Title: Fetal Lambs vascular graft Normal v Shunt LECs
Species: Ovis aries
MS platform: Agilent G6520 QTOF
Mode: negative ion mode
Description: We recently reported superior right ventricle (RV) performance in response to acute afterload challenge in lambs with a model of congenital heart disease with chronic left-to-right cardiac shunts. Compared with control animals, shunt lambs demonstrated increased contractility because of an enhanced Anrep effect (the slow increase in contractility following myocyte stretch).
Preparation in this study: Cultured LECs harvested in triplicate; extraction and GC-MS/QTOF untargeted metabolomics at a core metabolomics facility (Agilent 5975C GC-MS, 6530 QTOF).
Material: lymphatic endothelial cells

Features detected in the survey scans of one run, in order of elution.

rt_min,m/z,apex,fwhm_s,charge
3.21,308.186,1.5e3,16,-
3.21,408.858,1.5e3,29,-
3.21,252.902,1.5e3,36,-
3.22,240.913,2.2e3,8,-
3.22,296.263,2.0e3,9,-
3.22,321.220,1.4e3,4,-
3.24,351.222,2.2e3,17,-
3.26,270.250,3.2e3,12,-
3.26,272.229,2.1e3,16,-
3.26,889.568,1.7e3,16,-
3.26,467.298,1.6e3,11,-
3.26,173.091,1.6e3,26,-
3.27,859.533,2.8e3,17,1
3.27,394.290,1.4e3,19,-
3.29,861.549,4.2e3,15,1
3.29,857.518,4.1e3,16,1
3.29,229.053,3.5e3,15,-
3.29,559.302,2.5e3,18,1
3.29,169.072,1.6e3,30,-
3.31,509.289,5.5e3,19,-
3.31,230.997,3.4e3,13,-
3.31,135.971,1.7e3,9,-
3.32,531.273,3.7e3,19,1
3.32,251.200,2.5e3,20,1
3.32,115.068,2.3e3,18,-
3.32,311.211,1.8e3,6,-
3.32,435.296,1.7e3,6,-
3.34,277.213,4.8e3,17,1
3.34,271.112,4.0e3,20,-
3.34,249.182,2.7e3,13,-
3.34,328.141,2.4e3,24,-
3.34,184.062,1.6e3,11,-
3.34,218.925,1.4e3,23,-
3.36,482.175,4.3e3,21,-
3.36,319.228,3.1e3,19,-
3.36,343.230,2.4e3,8,-
3.36,371.139,1.9e3,27,-
3.37,207.066,4.7e3,87,-
3.37,166.050,4.0e3,13,-
3.37,195.138,3.0e3,21,-
